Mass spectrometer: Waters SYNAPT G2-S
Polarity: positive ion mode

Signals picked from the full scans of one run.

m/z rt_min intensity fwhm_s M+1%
143.084 10.72 2.4e2 8 -
202.165 10.72 2.4e2 4 -
316.151 10.72 2.3e2 2 -
314.134 10.72 2.3e2 2 -
100.956 10.72 2.2e2 4 -
571.174 10.72 2.2e2 4 -
502.296 10.73 5.1e2 2 -
1047.025 10.73 3.5e2 1 -
1070.529 10.73 3.5e2 8 -
1075.480 10.73 3.2e2 5 -
538.748 10.73 3.0e2 2 -
197.131 10.73 2.8e2 4 -
1030.551 10.73 2.6e2 4 -
1060.510 10.73 2.5e2 3 -
785.418 10.73 2.4e2 2 -
195.115 10.73 2.3e2 2 -
776.902 10.73 4.9e2 1 41
769.413 10.73 4.6e2 1 76
1019.593 10.73 3.3e2 2 49
526.255 10.73 3.3e2 2 -
1038.031 10.73 2.4e2 6 -
382.198 10.73 5.1e2 4 -
126.021 10.73 4.4e2 6 -
1018.560 10.73 4.1e2 2 -
502.162 10.73 4.0e2 6 -
1056.561 10.73 3.4e2 4 -
1011.081 10.73 3.3e2 4 -
1043.543 10.73 3.2e2 3 -
185.131 10.73 3.1e2 3 -
788.389 10.73 3.1e2 3 -
1039.538 10.73 2.9e2 4 -
1073.536 10.73 2.7e2 6 -
431.291 10.73 2.5e2 5 -
606.231 10.73 2.5e2 4 -
546.229 10.73 2.4e2 2 -
777.934 10.73 2.3e2 3 -
1054.520 10.73 2.1e2 3 -
268.103 10.74 5.3e2 5 -
199.146 10.74 4.8e2 2 -
211.146 10.74 4.6e2 6 -
